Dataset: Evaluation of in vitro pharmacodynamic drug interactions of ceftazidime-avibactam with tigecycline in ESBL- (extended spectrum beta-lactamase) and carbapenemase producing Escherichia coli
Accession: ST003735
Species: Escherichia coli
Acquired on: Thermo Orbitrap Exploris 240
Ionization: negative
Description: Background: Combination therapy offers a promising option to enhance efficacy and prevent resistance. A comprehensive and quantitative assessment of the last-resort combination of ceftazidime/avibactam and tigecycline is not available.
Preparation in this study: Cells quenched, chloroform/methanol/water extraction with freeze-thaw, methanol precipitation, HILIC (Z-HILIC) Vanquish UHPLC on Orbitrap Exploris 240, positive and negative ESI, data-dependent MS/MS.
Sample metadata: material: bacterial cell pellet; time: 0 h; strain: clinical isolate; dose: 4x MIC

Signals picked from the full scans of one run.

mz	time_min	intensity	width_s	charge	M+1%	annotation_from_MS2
374.2453	0.75	1.6e7	7	1	21	C21H32N3O3-
339.3271	0.75	1.3e7	6	1	20
434.2664	0.75	1.1e7	7	1	22	C23H36N3O5-
211.1341	0.75	9.5e6	6	1	12	C12H19O3-
390.2404	0.75	5.8e6	7	1	21	C21H32N3O4-
73.0295	0.75	5.6e6	5	-	-
311.2957	0.75	5.6e6	6	1	21
265.1479	0.75	4.4e6	5	1	12	C12H26O4S [M-H]-
239.0598	0.75	3.0e6	4	1	6
297.2799	0.75	2.9e6	6	1	20
323.2957	0.75	2.3e6	6	1	21
283.2643	0.76	7.3e7	6	1	19
325.1844	0.76	2.8e7	6	1	18	C18H29O3S-
281.2486	0.76	1.1e7	6	1	20
269.2487	0.76	7.7e6	6	1	19	C17H33O2-
325.3114	0.76	4.5e6	6	1	26
255.2330	0.77	8.6e7	6	1	16
311.1687	0.77	2.6e7	5	1	16	C17H27O3S-
241.2174	0.77	7.4e6	5	1	16
239.2017	0.77	5.5e6	5	1	16
253.2174	0.78	1.8e7	5	1	17	C16H29O2-
297.1530	0.78	7.4e6	4	1	17
227.2018	0.79	1.1e7	4	1	13
745.5018	0.79	6.4e6	6	1	55	PG 34:2, C40H75O10P [M-H]-
773.5330	0.79	2.8e6	6	1	48	PG 36:2, C42H79O10P [M-H]-
165.0558	0.80	3.2e7	6	1	9
719.4862	0.80	1.8e7	6	1	41	PG 32:1, C38H73O10P [M-H]-
747.5178	0.80	8.4e6	6	1	43	PG 34:1, C40H77O10P [M-H]-
213.1861	0.80	6.9e6	4	1	11
717.4705	0.80	2.5e6	6	1	38	PG 32:2, C38H71O10P [M-H]-
691.4547	0.80	2.5e6	5	1	41	PG 30:1, C36H69O10P [M-H]-
225.1861	0.80	2.3e6	4	1	14
693.4709	0.80	2.3e6	5	1	40
199.1705	0.81	1.5e7	4	1	12
73.0295	0.81	5.4e6	4	-	-
106.0412	0.82	5.3e6	3	-	-	C5H4N3-
197.1548	0.82	4.0e6	5	1	11	C12H21O2-
61.0181	0.82	2.3e6	17	-	-
185.1549	0.83	5.4e6	3	1	12
199.0169	0.83	3.0e6	5	1	11	C9H8ClO3-
60.0172	0.83	2.9e6	16	-	-
239.1291	0.83	2.2e6	4	1	19
155.0716	0.84	2.9e6	4	1	9	C8H11O3-
171.1392	0.85	2.3e7	2	1	11
293.1760	0.85	1.9e7	2	1	17
309.1708	0.85	3.6e6	3	1	19	C17H25O5-
714.5075	0.85	3.2e6	4	1	45	PE 34:2, C39H74NO8P [M-H]-
113.0609	0.85	2.4e6	4	1	6	C6H9O2-
688.4919	0.86	8.3e6	6	1	43
509.2886	0.86	3.6e6	3	1	22
481.2575	0.86	2.9e6	2	1	23
157.1236	0.87	3.9e7	2	1	10
450.2631	0.87	1.2e7	2	1	22	LPE 16:1, C21H42NO7P [M-H]-
452.2787	0.87	9.5e6	3	1	22
478.2943	0.87	6.0e6	3	1	28	LPE 18:1, C23H46NO7P [M-H]-
253.1447	0.87	4.4e6	4	1	14
242.1764	0.87	2.6e6	4	1	13	C13H24NO3-
73.0296	0.90	4.8e6	7	-	-
340.1882	0.98	4.8e6	4	1	15	C16H26N3O5-
376.1651	0.98	4.5e6	4	1	15
73.0296	0.98	4.2e6	2	-	-
61.9884	1.01	4.5e6	7	-	-
73.0295	1.01	3.8e6	2	-	-
60.0173	1.01	2.8e6	4	-	-
73.0296	1.05	3.3e6	4	-	-
61.9884	1.08	3.5e6	4	-	-
60.0173	1.09	2.7e6	4	-	-
60.0173	1.13	2.6e6	2	-	-
61.9884	1.16	2.8e6	2	-	-
60.0173	1.20	2.5e6	3	1	2
106.0411	1.22	3.1e6	3	-	-	C5H4N3-
61.9884	1.25	7.1e6	4	-	-
157.1235	1.25	5.8e6	4	1	10
60.0174	1.27	2.6e6	3	1	2
106.0412	1.29	1.2e7	4	-	-	C5H4N3-
61.9884	1.30	8.3e6	6	-	-
60.0172	1.30	2.6e6	4	1	2
155.0019	1.30	2.4e6	21	1	3
106.0412	1.31	2.1e7	7	-	-	C5H4N3-
61.9884	1.34	8.4e6	6	-	-
60.0173	1.34	2.3e6	2	-	-
83.0252	1.35	5.8e6	2	-	-	C3H3N2O-
65.0146	1.35	5.5e6	6	-	-
143.1079	1.38	2.7e6	4	1	8
325.1846	1.38	2.7e6	18	-	-	C18H29O3S-
111.0201	1.39	2.1e7	3	-	-
111.0201	1.42	2.2e7	3	-	-
311.1689	1.43	4.0e6	14	1	17	C17H27O3S-
61.9884	1.44	8.3e6	4	-	-
293.1761	1.46	3.3e7	6	1	17
65.0146	1.46	7.8e6	7	-	-
60.0173	1.46	2.5e6	3	-	-
236.1056	1.46	2.4e6	6	1	13
61.9884	1.47	9.0e6	10	-	-
213.0896	1.47	2.3e6	6	-	-	C10H9N6-
171.0678	1.47	2.3e6	7	1	11
106.0411	1.49	2.6e7	2	1	8	C5H4N3-
145.0521	1.50	2.5e6	3	1	7	C7H5N4-
186.0787	1.50	2.5e6	7	-	-	C9H8N5-
111.0201	1.51	1.8e7	3	-	-
65.0146	1.51	1.1e7	6	-	-
172.0631	1.53	2.1e6	7	-	-	C8H6N5-
106.0412	1.55	4.9e7	3	-	-	C5H4N3-
83.0251	1.55	9.5e6	3	-	-	C3H3N2O-
107.0364	1.55	4.8e6	3	1	5
145.0521	1.55	3.0e6	3	-	-	C7H5N4-
66.0098	1.55	2.3e6	3	-	-
719.4864	1.56	7.5e6	4	1	43	PG 32:1, C38H73O10P [M-H]-
747.5179	1.56	5.0e6	4	1	39	PG 34:1, C40H77O10P [M-H]-
745.5020	1.56	3.0e6	4	1	43	PG 34:2, C40H75O10P [M-H]-
253.1446	1.58	7.7e6	4	1	15
114.9364	1.58	5.4e6	3	-	-
165.0228	1.58	4.9e6	3	-	-	C5H9O4S-
115.0765	1.58	3.4e6	4	1	5
209.1549	1.58	2.9e6	3	1	15
112.9857	1.58	2.7e6	3	-	-
116.9346	1.58	2.6e6	3	-	-
269.1396	1.58	2.4e6	3	1	13
265.0750	1.59	3.3e7	2	1	9
165.0559	1.59	2.6e7	3	1	9
242.1763	1.59	1.8e7	2	-	-	C13H24NO3-
450.2631	1.59	1.3e7	3	1	19	LPE 16:1, C21H42NO7P [M-H]-
171.1028	1.59	1.0e7	2	1	9	C9H15O3-
125.0358	1.59	9.3e6	2	-	-	C5H5N2O2-
688.4919	1.59	9.1e6	2	1	46
452.2787	1.59	8.6e6	4	1	24
478.2942	1.59	8.1e6	3	1	24	LPE 18:1, C23H46NO7P [M-H]-
129.0559	1.59	6.4e6	2	-	-
716.5234	1.59	4.0e6	2	1	42	PE 34:1, C39H76NO8P [M-H]-
147.9467	1.59	3.7e6	2	-	-
123.9022	1.59	3.6e6	3	-	-
714.5074	1.59	3.2e6	2	1	43	PE 34:2, C39H74NO8P [M-H]-
60.0172	1.59	3.0e6	5	-	-
200.0930	1.59	2.6e6	2	-	-
85.0296	1.59	2.6e6	2	-	-
173.1185	1.59	2.6e6	2	-	-
177.0923	1.59	2.3e6	2	-	-
214.8330	1.60	4.3e6	3	-	-
223.7985	1.60	4.2e6	3	-	-
212.8349	1.60	4.0e6	3	-	-
312.7313	1.60	3.8e6	3	-	-
221.8007	1.60	3.5e6	3	-	-
314.7290	1.60	2.7e6	3	-	-
225.7960	1.60	2.4e6	3	-	-
111.0201	1.62	1.2e7	4	-	-
73.0296	1.62	3.7e6	18	-	-
249.1358	1.65	3.4e6	3	1	11
111.0201	1.66	1.4e7	2	-	-
61.9884	1.66	3.1e6	4	-	-
73.0296	1.68	1.3e7	3	1	3
61.9884	1.68	4.3e6	3	-	-
111.0201	1.69	8.4e7	3	1	4
129.0558	1.69	4.4e6	6	1	5
61.0181	1.69	2.3e6	9	-	-
73.0295	1.70	1.1e7	4	1	3
61.9884	1.70	7.0e6	2	-	-
111.0201	1.71	7.5e7	3	1	5
73.0296	1.72	8.3e6	3	-	-
61.9884	1.72	5.2e6	3	-	-
61.9884	1.74	4.1e6	4	-	-
73.0296	1.77	6.2e6	6	-	-
111.0201	1.77	4.5e6	5	-	-
61.9884	1.80	2.8e6	4	-	-
60.0173	1.86	2.8e6	10	-	-
60.0174	1.89	2.4e6	3	-	-
73.0296	1.89	2.2e6	3	-	-
61.9884	1.91	2.8e6	8	-	-
106.0412	1.93	3.6e6	5	-	-	C5H4N3-
60.0173	1.93	2.5e6	3	-	-
61.9884	2.01	3.0e6	5	-	-
60.0172	2.03	2.6e6	2	-	-
60.0173	2.05	2.6e6	4	-	-
106.0411	2.10	4.0e6	4	1	5	C5H4N3-
61.9884	2.12	3.2e6	2	-	-
61.9884	2.17	3.2e6	4	-	-
60.0173	2.21	2.6e6	8	1	0
106.0411	2.25	2.4e6	2	1	7	C5H4N3-
61.9884	2.26	3.5e6	6	-	-
134.0473	2.26	2.9e6	2	-	-	C5H4N5-
61.9884	2.29	3.8e6	4	-	-
134.0473	2.31	3.7e6	8	1	5	C5H4N5-
61.9884	2.34	4.0e6	3	-	-
61.9884	2.36	3.6e6	3	-	-
60.0173	2.38	2.8e6	16	-	-
302.0663	2.41	2.9e6	9	1	10
326.1109	2.43	3.5e6	9	1	11
60.0173	2.50	2.6e6	4	-	-
61.9884	2.59	3.1e6	3	-	-
60.0174	2.60	2.6e6	2	-	-
135.0314	2.65	2.7e6	11	-	-	C5H3N4O-
61.9884	2.70	3.5e6	4	-	-
60.0173	2.70	2.9e6	7	1	2
61.0181	2.70	2.2e6	12	-	-
135.0314	2.71	9.7e6	6	-	-	C5H3N4O-
61.9884	2.73	3.5e6	2	-	-
306.0581	2.74	4.7e6	11	1	10
243.0623	2.74	3.7e6	10	1	9
279.0390	2.76	3.4e6	10	1	9
135.0314	2.79	1.1e7	9	1	5	C5H3N4O-
61.9884	2.79	3.7e6	6	-	-
61.9884	2.84	3.6e6	4	-	-
60.0172	2.84	2.6e6	3	1	2
60.0173	2.86	2.6e6	3	1	2
61.9884	2.87	3.5e6	4	-	-
60.0174	2.90	2.5e6	2	-	-
61.9884	2.91	3.2e6	4	-	-
61.9884	2.94	3.4e6	7	-	-
106.0412	3.01	2.3e6	5	1	5	C5H4N3-
61.9884	3.02	3.7e6	6	-	-
61.9884	3.04	5.2e6	4	-	-
61.0181	3.08	2.1e6	14	-	-
61.9884	3.09	5.6e6	4	-	-
60.0173	3.12	2.8e6	11	1	2
61.9884	3.14	6.4e6	6	-	-
209.9492	3.14	3.3e6	8	1	0
60.0173	3.18	2.7e6	5	-	-
61.9884	3.19	6.0e6	9	1	0
60.0173	3.22	2.6e6	4	-	-
60.0173	3.25	2.6e6	3	-	-
60.0174	3.34	2.5e6	2	-	-
61.9884	3.35	3.2e6	2	-	-
60.0173	3.37	2.6e6	4	-	-
61.9884	3.40	3.5e6	6	-	-
60.0173	3.41	2.6e6	3	-	-
106.0412	3.42	2.5e6	10	-	-	C5H4N3-
60.0173	3.44	2.6e6	3	-	-
60.0173	3.45	2.6e6	3	-	-
61.9884	3.48	3.3e6	3	-	-
60.0173	3.48	2.6e6	4	-	-
60.0174	3.53	2.5e6	2	-	-
151.0263	3.56	5.4e6	4	-	-
61.9884	3.60	3.8e6	4	-	-
61.9885	3.62	3.5e6	3	-	-
60.0174	3.62	2.6e6	3	-	-
61.9884	3.65	3.7e6	3	-	-
60.0173	3.67	2.7e6	6	-	-
61.9884	3.68	3.9e6	3	-	-
106.0412	3.70	2.8e6	3	-	-	C5H4N3-
61.9884	3.74	3.8e6	6	-	-
60.0173	3.75	2.7e6	6	1	2
60.0174	3.80	2.7e6	2	-	-
60.0173	3.82	2.8e6	4	-	-
151.0263	3.83	1.6e7	19	-	-
61.0181	3.85	2.2e6	13	-	-
60.0173	3.86	2.7e6	6	1	2
61.9884	3.89	3.9e6	10	-	-
106.0412	3.95	5.2e6	3	1	5	C5H4N3-
60.0173	3.98	2.5e6	4	-	-
61.9884	4.09	3.5e6	3	-	-
60.0173	4.10	2.7e6	13	1	2
106.0412	4.13	2.3e6	2	1	6	C5H4N3-
61.9884	4.19	3.5e6	2	-	-
60.0173	4.21	2.6e6	5	1	2
60.0173	4.29	2.6e6	2	-	-
170.0920	4.30	2.9e6	6	-	-
61.9884	4.33	3.7e6	9	-	-
60.0173	4.33	2.7e6	4	-	-
170.0920	4.35	3.3e6	3	-	-
61.9884	4.36	3.5e6	2	-	-
60.0174	4.36	2.7e6	3	-	-
61.9884	4.37	3.6e6	2	-	-
267.0737	4.38	4.9e6	16	1	10
60.0173	4.38	2.7e6	3	-	-
170.0920	4.42	4.1e6	4	-	-
61.9884	4.42	3.7e6	2	-	-
60.0173	4.45	2.7e6	6	1	2
61.0182	4.46	2.1e6	3	-	-
61.9884	4.49	3.9e6	4	-	-
61.9884	4.52	3.9e6	5	-	-
170.0920	4.53	4.5e6	6	-	-
60.0173	4.54	2.7e6	2	-	-
170.0920	4.58	4.8e6	3	-	-
61.9884	4.58	4.0e6	5	-	-
60.0173	4.62	2.6e6	3	1	2
60.0173	4.64	2.8e6	4	-	-
60.0173	4.69	2.7e6	4	1	3
61.9884	4.72	4.4e6	9	-	-
170.0920	4.74	9.7e6	9	-	-
60.0173	4.76	2.7e6	4	1	2
170.0920	4.79	1.5e7	3	-	-
61.0181	4.79	2.2e6	11	-	-
61.9884	4.82	5.7e6	4	-	-
60.0172	4.84	3.1e6	7	-	-
150.0423	4.84	2.2e6	11	-	-	guanine, C5H5N5O [M-H]-
61.9884	4.89	6.1e6	2	-	-
60.0173	4.91	2.9e6	2	-	-
61.9884	4.92	6.5e6	3	-	-
146.9661	4.94	3.1e6	18	-	-
170.0920	4.95	3.9e7	14	1	3
61.9884	4.95	7.1e6	5	-	-
164.0719	4.95	4.3e6	13	1	9	C9H11NO2 [M-H]-
137.1046	4.95	3.7e6	18	-	-
60.0173	4.95	3.1e6	8	-	-
60.0173	4.98	2.9e6	3	-	-
61.0181	4.99	2.2e6	10	-	-
137.1047	5.01	5.2e6	3	-	-
61.9884	5.03	6.5e6	7	-	-
137.1046	5.05	7.0e6	2	1	0
60.0174	5.06	2.8e6	2	-	-
60.0172	5.08	3.0e6	6	-	-
61.0181	5.08	2.2e6	6	-	-
137.1046	5.13	1.2e7	6	-	-
61.9884	5.13	5.5e6	4	-	-
130.0875	5.13	3.9e6	7	-	-
61.0182	5.13	2.1e6	4	-	-
60.0173	5.17	2.8e6	5	1	3
137.1047	5.19	1.7e7	7	1	0
61.9884	5.19	5.8e6	2	-	-
130.0875	5.19	5.2e6	4	1	7
61.9884	5.24	6.2e6	4	-	-
60.0173	5.25	2.8e6	2	-	-
137.1047	5.26	1.9e7	6	1	0
61.9884	5.28	5.8e6	4	-	-
60.0173	5.28	2.8e6	8	-	-
130.0876	5.29	3.6e6	4	-	-
60.0174	5.32	2.7e6	2	1	2
61.9884	5.41	5.4e6	3	-	-
60.0173	5.46	2.7e6	4	-	-
60.0173	5.52	2.7e6	3	-	-
137.1046	5.53	7.3e6	4	-	-
60.0173	5.54	2.8e6	11	-	-
61.9884	5.55	5.7e6	9	1	0
60.0173	5.56	2.6e6	2	-	-
61.9884	5.59	5.8e6	4	-	-
61.0181	5.62	2.1e6	6	-	-
61.0182	5.66	2.2e6	2	-	-
137.1046	5.68	1.6e7	7	-	-
61.9884	5.68	6.8e6	9	-	-
146.9661	5.68	3.1e6	45	-	-
60.0173	5.73	2.8e6	9	-	-
61.9884	5.75	6.3e6	6	-	-
61.9884	5.83	5.0e6	3	-	-
60.0173	5.83	2.7e6	4	1	2
61.9884	5.85	5.1e6	9	-	-
61.9884	5.94	3.7e6	2	-	-
60.0173	6.00	2.7e6	4	1	2
60.0173	6.03	2.7e6	8	-	-
61.9884	6.05	4.6e6	7	-	-
61.9884	6.07	5.5e6	5	-	-
214.7833	6.14	3.0e6	6	1	4
60.0173	6.15	2.9e6	7	-	-
61.9884	6.19	5.8e6	8	-	-
146.9661	6.20	3.5e6	9	-	-
61.9884	6.24	7.2e6	6	-	-
146.9661	6.24	3.8e6	16	-	-
154.0578	6.27	9.1e6	12	-	-
61.9884	6.29	6.7e6	10	-	-
218.1036	6.29	4.2e6	7	1	9	pantothenic acid, C9H17NO5 [M-H]-
61.0182	6.29	2.1e6	5	-	-
60.0173	6.30	2.6e6	2	-	-
61.0183	6.31	2.2e6	2	-	-
60.0173	6.32	2.8e6	8	-	-
61.0181	6.33	2.1e6	7	-	-
60.0174	6.34	2.6e6	2	1	2
170.8334	6.37	4.9e6	12	-	-
60.0173	6.37	2.7e6	3	1	2
60.0173	6.39	2.5e6	3	-	-
170.8334	6.41	5.3e6	3	-	-
60.0173	6.41	2.7e6	4	1	2
170.8334	6.46	5.6e6	3	1	5
168.8364	6.46	3.8e6	29	-	-
60.0173	6.46	2.7e6	2	-	-
60.0173	6.49	2.8e6	4	-	-
170.8334	6.50	5.5e6	2	-	-
172.8304	6.51	2.8e6	30	-	-
170.8334	6.53	5.0e6	9	-	-
60.0173	6.58	2.6e6	7	-	-
61.9884	6.60	4.3e6	6	-	-
60.0173	6.66	2.6e6	4	1	2
61.9884	6.68	4.2e6	2	-	-
60.0173	6.70	2.7e6	3	1	2
61.9884	6.71	4.5e6	3	-	-
61.9884	6.73	5.3e6	2	-	-
60.0173	6.76	2.7e6	6	-	-
61.9884	6.78	5.7e6	7	1	0
121.0886	6.80	6.3e6	5	1	0
165.0195	6.80	2.4e6	2	1	12
121.0886	6.82	9.3e6	7	1	0
116.0719	6.83	2.4e6	3	-	-
116.0719	6.87	2.7e6	2	-	-
61.9884	6.88	5.3e6	3	-	-
60.0173	6.89	2.7e6	3	1	2
116.0719	6.91	3.0e6	3	-	-
61.9884	6.92	4.8e6	4	-	-
60.0174	6.92	2.5e6	3	1	3
121.0886	6.93	1.0e7	8	1	0
61.9884	6.95	5.2e6	2	-	-
116.0719	6.97	2.9e6	6	1	6
121.0886	6.98	8.6e6	5	-	-
60.0173	6.98	2.6e6	2	-	-
60.0173	7.00	2.6e6	8	-	-
61.9884	7.01	5.6e6	6	-	-
61.9884	7.03	5.8e6	5	-	-
61.9884	7.11	5.6e6	4	-	-
141.0171	7.13	2.6e6	19	1	4
60.0174	7.13	2.6e6	2	-	-
60.0173	7.15	2.8e6	7	-	-
119.0730	7.15	2.7e6	16	-	-
170.8334	7.18	1.4e7	4	-	-
197.8081	7.18	3.4e6	2	1	2
